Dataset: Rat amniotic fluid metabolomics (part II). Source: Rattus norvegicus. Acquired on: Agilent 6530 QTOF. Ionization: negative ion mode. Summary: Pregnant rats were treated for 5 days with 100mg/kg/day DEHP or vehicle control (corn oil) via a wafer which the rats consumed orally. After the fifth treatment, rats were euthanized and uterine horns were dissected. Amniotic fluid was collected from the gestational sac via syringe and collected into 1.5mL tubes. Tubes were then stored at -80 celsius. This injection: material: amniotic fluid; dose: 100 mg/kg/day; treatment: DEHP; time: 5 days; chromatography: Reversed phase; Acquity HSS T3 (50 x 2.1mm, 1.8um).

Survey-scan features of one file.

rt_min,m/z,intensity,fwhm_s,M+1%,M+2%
0.80,208.975,1.3e4,5,-,-
0.80,258.998,1.3e4,3,-,-
0.81,201.038,1.3e5,6,7,-
0.81,125.001,3.1e4,5,-,-
0.81,313.051,1.2e4,4,-,-
0.82,89.025,9.4e5,5,3,1
0.82,187.042,1.5e5,5,7,2
0.82,186.044,3.7e4,5,-,-
0.82,126.998,1.0e4,5,-,-
0.83,179.056,6.4e4,4,-,-
0.83,352.063,6.9e3,4,-,-
0.83,240.050,4.4e4,4,11,3
0.83,173.009,2.8e4,6,-,-
0.83,308.098,2.0e4,6,17,7
0.83,218.067,1.7e4,4,12,-
0.83,298.007,5.9e3,4,-,-
0.83,391.071,5.5e3,2,-,-
0.84,128.036,6.9e5,4,6,1
0.84,257.078,4.2e4,3,13,-
0.84,185.994,3.0e4,4,-,-
0.84,155.009,1.6e4,5,6,-
0.84,247.987,1.2e4,5,-,-
0.84,146.045,1.1e4,4,-,-
0.84,187.991,1.1e4,5,-,-
0.84,337.019,9.2e3,3,-,-
0.85,164.012,1.6e4,4,-,-
0.85,243.959,5.5e3,3,-,-
0.86,372.105,2.7e4,6,18,-
0.87,112.041,3.6e4,5,-,-
0.87,190.019,2.5e4,5,-,-
0.87,131.044,9.0e3,4,8,-
0.88,116.071,1.4e4,4,6,-
0.88,112.986,1.1e4,6,-,-
0.88,302.039,5.6e3,6,-,-
0.89,173.988,5.8e3,2,-,-
0.90,243.062,2.3e4,4,12,7
0.90,281.043,2.0e4,5,14,20
0.91,145.015,6.3e4,5,-,-
0.91,157.012,1.1e4,6,-,-
0.92,111.019,1.3e4,9,-,-
0.92,262.059,8.6e3,4,-,-
0.93,189.040,1.5e5,4,-,-
0.94,115.004,3.6e4,3,-,-
0.94,205.036,9.1e3,2,-,-
0.95,333.093,9.0e3,4,-,-
0.98,88.989,6.4e5,3,-,-
1.01,191.020,3.5e5,3,6,2
1.01,303.034,1.4e4,5,12,-
1.01,270.961,5.3e3,4,-,-
1.02,248.978,1.3e4,3,-,-
1.02,405.029,1.0e4,3,-,-
1.02,111.009,9.9e3,3,-,-
1.02,288.986,5.8e3,4,-,-
1.03,310.969,1.1e4,4,-,-
1.03,208.973,1.3e4,5,5,9
1.04,157.011,1.0e4,14,-,-
1.04,292.080,6.4e3,20,-,-
1.05,129.019,1.1e4,5,-,-
1.05,173.008,1.0e4,8,-,-
1.06,135.030,1.3e4,8,-,-
1.08,117.019,1.6e5,4,5,-
1.08,174.977,1.2e4,4,-,-
1.08,73.030,1.2e4,4,4,-
1.08,257.027,1.0e4,3,-,-
1.08,229.032,9.2e3,4,-,-
1.08,236.968,1.2e4,4,-,-
1.13,280.042,6.0e3,9,-,-
1.18,128.035,2.0e5,5,6,-
1.18,247.984,1.4e4,5,-,-
1.18,185.994,1.1e4,5,11,32
1.18,257.077,8.7e3,4,-,-
1.18,196.023,6.8e3,5,18,-
1.18,372.105,3.3e4,5,17,5
1.18,240.045,7.7e3,3,-,-
1.18,331.091,6.1e3,5,-,-
1.23,115.003,7.2e3,4,5,-
1.23,130.051,2.6e4,4,8,-
1.24,160.061,1.1e4,4,-,-
1.25,151.026,2.7e4,7,8,1
1.26,248.053,1.8e4,11,-,-
1.28,300.015,1.5e4,8,14,-
1.28,180.067,2.9e5,5,10,1
1.28,383.123,6.8e4,5,21,3
1.28,238.025,2.2e4,7,11,33
1.28,361.133,1.8e4,3,-,-
1.28,216.043,1.2e4,6,-,-
1.28,441.081,8.3e3,6,25,38
1.29,424.137,9.2e4,4,22,4
1.29,73.030,8.3e3,4,-,-
1.29,586.178,7.7e3,4,33,7
1.29,320.075,6.5e3,3,-,-
1.29,503.071,6.2e3,6,40,15
1.30,117.019,1.1e5,5,5,-
1.30,282.038,8.2e3,9,-,-
1.32,361.090,1.6e4,2,-,-
1.33,341.032,7.0e3,6,-,-
1.33,279.039,1.9e5,10,11,31
1.33,96.960,9.2e3,27,-,-
1.34,243.062,3.5e4,7,12,-
1.34,289.067,2.3e4,5,18,3
1.34,333.094,1.5e4,4,-,-
1.35,189.040,4.5e4,4,-,-
1.35,260.028,9.0e3,3,14,-
1.35,374.155,7.5e3,4,35,8
1.37,161.045,3.2e4,4,7,-
1.37,147.065,1.8e4,5,-,-
1.41,160.998,5.6e3,4,-,-
1.43,133.050,7.5e3,4,-,-
1.43,162.838,7.1e3,15,-,-
1.44,160.841,6.9e3,16,-,-
1.44,188.002,5.5e3,9,-,-
1.44,145.058,5.5e3,12,-,-
1.45,217.030,8.1e3,14,10,-
1.45,129.020,6.0e3,3,-,-
1.46,283.163,1.1e4,10,16,-
1.46,188.045,8.7e3,12,-,-
1.46,179.055,7.9e3,13,-,-
1.46,234.097,7.8e3,5,-,-
1.47,130.087,3.4e5,10,7,-
1.47,198.074,3.2e4,11,-,-
1.47,462.240,1.7e4,10,23,5
1.47,255.960,8.8e3,10,-,-
1.47,310.150,6.4e3,11,-,-
1.48,260.045,7.0e3,12,-,-
1.48,266.056,5.8e3,12,-,-
1.49,250.033,5.9e3,17,-,-
1.49,257.957,5.7e3,11,-,-
1.49,253.092,5.5e3,7,-,-
1.53,481.164,7.5e3,9,-,-
1.53,226.074,7.5e3,11,-,-
1.54,491.193,1.0e4,10,24,-
1.54,351.078,6.6e3,10,-,-
1.55,547.330,4.7e4,9,29,-
1.55,576.283,2.8e4,9,31,8
1.55,267.073,7.5e3,12,-,-
1.55,345.134,6.8e3,10,20,-
1.56,204.087,1.9e4,5,-,-
1.56,227.067,1.2e4,13,18,-
1.57,147.066,1.4e4,5,-,-
1.57,205.035,5.3e3,4,11,-
1.58,273.073,2.5e4,12,14,-
1.58,358.162,1.5e4,11,21,-
1.58,389.186,5.4e3,13,-,-
1.58,171.027,1.2e4,7,-,-
1.58,103.040,1.0e4,8,7,-
1.59,263.044,7.0e4,20,11,33
1.59,160.998,5.3e3,5,-,-
1.60,144.066,8.6e3,4,-,-
1.66,129.061,5.3e4,10,-,-
1.67,317.099,9.2e3,7,-,-
1.69,164.944,7.2e3,44,-,-
1.75,304.064,6.1e3,6,-,-
1.76,302.066,1.7e4,6,-,-
1.77,145.052,6.8e3,6,-,-
1.81,267.073,1.3e4,6,12,-
1.81,131.035,8.3e3,7,7,-
1.83,160.043,6.8e4,7,10,5
1.83,218.002,7.6e3,7,-,-
1.84,228.031,1.3e4,7,12,-
1.84,279.992,6.4e3,7,-,-
1.97,215.033,6.2e3,33,-,-
2.03,277.086,5.6e3,7,15,-
2.04,131.035,8.0e3,4,5,-
2.06,145.051,6.3e3,4,-,-
2.12,116.046,5.3e3,11,-,-
2.15,245.114,9.1e3,7,15,-
2.16,115.040,8.1e4,14,-,-
2.16,207.077,1.4e4,9,14,-
2.16,190.051,6.3e3,9,-,-
2.18,373.125,8.2e3,6,18,-
2.18,293.054,9.4e3,7,14,36
2.18,183.027,7.7e3,15,-,-
2.25,365.135,1.2e4,9,20,-
2.31,174.956,1.1e4,44,-,-
2.34,112.986,1.5e4,48,-,-
2.34,277.084,5.6e3,4,-,-
2.40,344.135,5.4e3,10,-,-
2.41,284.015,6.6e3,11,-,-
2.41,419.047,5.9e3,10,-,-
2.42,222.030,1.5e4,11,-,-
2.42,188.093,8.8e3,4,-,-
2.43,131.035,8.9e3,7,9,-
2.43,309.109,7.6e3,6,19,-
2.43,200.048,5.4e3,8,12,37
2.44,419.118,1.1e4,9,25,-
2.44,565.196,1.0e4,8,-,-
2.44,245.114,1.0e4,4,-,-
2.45,422.156,5.7e3,5,27,-
2.46,164.072,1.1e6,7,10,1
2.46,683.268,1.2e5,8,39,9
2.46,532.177,8.8e3,8,-,-
2.46,583.118,8.6e3,8,36,-
2.46,538.193,7.3e3,8,33,8
2.46,547.142,6.5e3,8,-,-
2.47,712.221,7.9e4,8,43,11
2.47,232.059,6.2e4,10,12,2
2.47,351.133,4.8e4,8,21,3
2.47,564.194,3.3e4,8,-,-
2.47,413.103,1.7e4,8,22,-
2.47,329.150,1.4e4,7,22,-
2.47,260.059,1.3e4,9,15,-
2.47,593.147,7.4e3,8,36,-
2.47,548.148,5.7e3,8,32,17
2.48,147.045,1.1e4,7,13,-
2.49,300.046,5.2e3,12,-,-
2.50,188.986,1.1e5,7,8,5
2.50,117.056,7.5e3,12,11,-
2.51,294.030,8.7e3,12,-,-
2.74,331.114,7.2e3,11,18,-
2.74,277.060,5.2e4,9,12,33
2.74,287.088,3.0e4,9,15,3
2.74,241.083,1.0e4,8,12,-
2.79,309.109,6.6e3,4,16,-
2.82,165.032,8.4e3,8,-,-
2.84,174.956,1.4e4,35,5,-
2.89,117.056,1.3e4,12,8,-
2.99,172.991,4.8e4,5,8,-
3.14,348.061,7.8e3,20,-,-
3.14,338.049,6.9e3,20,-,-
3.18,286.091,4.2e4,20,-,-
3.19,527.170,5.3e3,7,-,-
3.25,287.094,5.3e3,20,-,-
3.26,521.166,7.2e3,13,26,10
3.27,276.062,1.6e4,20,-,-
3.27,700.288,1.4e4,5,32,10
3.27,88.041,8.9e3,13,-,-
3.28,218.104,1.1e6,13,10,1
3.28,437.215,7.1e5,4,20,4
3.28,459.197,1.3e5,12,20,5
3.28,254.080,8.0e4,13,11,32
3.28,694.272,1.4e4,4,34,10
3.28,316.071,9.7e3,14,15,-
3.28,935.364,6.3e3,4,41,16
3.29,517.155,6.4e3,14,22,39
3.29,278.059,6.2e3,20,12,-
3.29,96.961,5.4e3,16,-,-
3.29,527.180,6.0e3,6,26,-
3.29,382.100,5.5e3,7,-,-
3.31,354.078,6.3e3,21,-,-
3.32,212.002,7.2e3,6,-,-
3.45,174.956,1.4e4,13,-,-
3.49,185.043,5.6e3,11,9,-
3.49,117.056,2.9e4,5,6,-
3.54,218.103,2.2e4,8,11,3
3.54,333.041,6.8e3,10,17,-
3.54,273.065,9.5e3,9,16,-
3.57,239.060,1.8e4,6,-,-
3.57,241.055,1.2e4,6,16,17
3.57,263.037,1.2e4,8,-,-
3.57,649.209,5.7e3,5,43,91
3.58,203.083,3.8e5,7,13,28
3.58,407.173,9.6e4,5,26,60
3.58,429.155,4.7e4,6,28,62
3.58,271.070,3.0e4,9,16,-
3.58,261.041,1.8e4,8,-,-
3.58,411.163,9.8e3,5,21,5
3.58,491.123,6.8e3,7,27,53
3.58,655.225,6.1e3,6,40,92
3.59,202.108,5.3e4,7,-,-
3.59,299.070,6.9e3,9,-,-
3.59,238.085,1.0e4,7,-,-
3.64,382.100,5.7e3,4,22,-
3.81,181.050,2.0e4,5,12,-
3.81,203.002,8.7e3,4,8,8
3.86,254.081,6.6e4,5,13,30
3.86,218.105,6.0e4,5,12,1
3.86,264.110,9.7e3,5,15,-
4.14,284.125,5.3e3,9,19,-
4.29,187.014,8.2e3,8,9,-
4.30,129.056,2.1e5,7,7,-
4.30,281.101,1.3e4,5,16,5
4.30,259.129,6.2e3,6,-,-
4.31,197.043,2.0e4,8,-,-
4.39,153.019,9.4e3,6,-,-
4.47,342.088,6.0e3,5,-,-
4.48,332.059,1.7e4,5,15,36
4.59,259.130,2.6e4,12,14,3
4.70,187.014,1.1e4,12,8,34
4.71,129.056,4.5e5,7,6,1
4.71,281.100,3.0e4,5,13,2
4.71,197.043,3.0e4,12,9,-
4.71,259.013,8.6e3,10,11,-
4.79,178.051,6.0e3,7,-,-
4.98,232.119,9.1e3,7,14,-
5.04,293.114,1.6e4,11,16,-
5.29,266.995,6.9e3,7,12,-
5.30,137.037,2.8e4,6,-,-
5.30,205.025,2.4e4,7,9,-
5.30,297.064,1.9e4,7,18,-
5.30,194.996,1.1e4,9,10,34
5.38,187.007,5.3e3,6,12,-
5.50,131.071,6.0e3,6,8,-
5.52,212.979,7.4e4,7,5,-
5.52,168.989,5.3e4,7,4,-
5.65,411.127,9.5e3,5,21,4
6.13,131.071,6.1e3,8,8,-
6.27,243.081,1.4e4,6,14,5
6.36,361.129,1.3e4,6,20,6
6.36,131.071,6.5e3,9,9,-
6.48,249.088,7.5e3,7,16,-
6.61,345.134,1.4e4,7,24,3
6.64,966.001,2.5e4,3,20,4
6.64,119.036,1.3e4,13,8,-
6.64,955.972,8.9e3,5,19,34
7.06,165.055,1.2e4,8,-,-
7.16,172.098,9.6e3,6,13,-
7.41,345.134,6.0e4,5,21,3
7.43,413.121,6.4e3,6,23,-
7.65,145.043,7.2e3,5,10,-
7.71,206.082,1.0e4,6,-,-
7.72,374.222,5.6e3,9,-,-
7.80,112.986,2.0e4,292,-,-
7.92,196.025,5.9e3,7,-,-
7.96,174.956,1.9e4,291,-,-
8.08,242.943,5.9e3,190,6,-
8.16,201.023,1.0e5,22,9,6
8.21,137.024,2.1e4,11,-,-
8.22,201.109,8.6e3,4,-,-
8.23,202.108,8.8e3,8,17,-
8.48,481.109,9.6e3,4,23,6
8.49,403.093,1.3e4,10,-,-
8.50,413.122,5.6e4,9,23,-
8.51,775.228,9.8e3,7,47,-
8.52,345.135,1.4e6,6,21,3
8.52,691.278,1.4e6,4,44,11
8.52,713.259,2.0e5,5,40,10
8.52,381.111,1.1e5,7,22,33
8.52,816.141,5.4e3,4,51,79
8.56,475.092,1.4e4,9,-,-
8.56,781.242,7.8e3,9,45,-
8.73,236.093,1.2e4,5,16,-
8.93,347.151,1.7e5,5,21,3
8.93,383.127,1.6e4,5,21,34
8.93,695.308,8.9e3,4,40,12
8.93,405.109,6.6e3,5,30,32
8.94,415.138,2.2e4,5,23,5
8.94,483.125,5.8e3,5,26,8
9.28,297.098,3.0e4,6,16,3
10.00,487.306,8.9e3,6,30,36
10.15,119.036,2.3e4,4,7,-
10.77,187.097,8.3e3,5,10,-
11.71,253.051,5.6e3,5,16,-
12.98,966.001,2.1e4,4,22,5
12.98,955.972,6.7e3,7,23,36
14.24,379.168,6.2e3,5,28,33
14.54,411.158,7.7e3,5,24,34
14.54,421.187,7.7e3,4,29,-
14.54,251.093,5.3e3,6,-,-
14.55,293.139,8.4e3,5,21,-
14.92,253.144,1.1e4,11,16,-
15.11,221.118,7.0e3,6,16,-
15.15,193.087,6.5e3,7,19,-
15.35,277.144,1.2e4,5,19,-
15.44,293.139,6.0e3,5,18,-
15.46,391.213,1.3e4,5,23,7
15.47,381.184,1.1e4,5,21,33
15.80,159.103,1.8e5,5,9,1
15.80,307.119,1.1e5,5,18,3
15.80,391.071,7.5e3,5,18,-
15.81,329.101,2.3e4,5,21,-
15.86,242.176,2.0e4,5,16,2
16.17,294.184,1.2e4,6,19,33
16.18,272.187,8.3e3,6,16,-
16.53,966.001,2.4e4,3,20,5
16.54,955.972,9.5e3,3,21,36
17.32,309.171,1.4e4,5,20,4
17.42,293.176,7.4e3,5,22,-
17.65,349.238,7.9e3,5,20,-
17.70,293.175,1.3e4,5,20,-
17.90,541.338,1.0e4,5,35,10
17.90,531.309,5.6e3,5,31,42
18.46,267.114,6.1e3,9,22,-
18.54,514.284,7.4e3,12,34,-
18.81,349.166,6.9e3,5,25,-
18.86,349.237,6.1e3,5,32,-
18.95,541.339,2.4e4,5,35,9
18.95,531.310,1.1e4,5,36,38
19.45,556.325,6.8e3,4,26,-
19.56,525.344,9.3e4,4,33,7
19.56,515.315,3.1e4,5,32,36
19.73,233.154,1.1e4,5,17,-
19.84,277.181,1.3e4,5,22,4
19.90,525.345,6.0e5,5,31,6
19.90,515.316,1.2e5,5,31,36
19.90,995.661,3.0e4,4,67,53
20.08,375.181,1.4e4,5,23,-
20.33,174.956,2.4e4,810,-,-
20.37,242.943,7.2e3,808,-,-
21.20,966.001,6.8e4,2,23,4
21.20,119.036,3.7e4,2,7,-
21.20,955.972,2.2e4,2,20,34
21.22,164.927,5.3e3,808,-,-
21.32,512.299,1.1e4,4,26,6
21.37,271.228,1.2e4,5,20,-
21.42,265.149,8.8e3,25,-,-
21.57,512.300,8.9e4,3,25,5
21.57,502.270,1.4e4,3,23,37
21.57,580.286,7.6e3,4,30,-
21.62,271.227,7.8e3,4,20,-
21.66,538.315,2.3e4,4,26,-
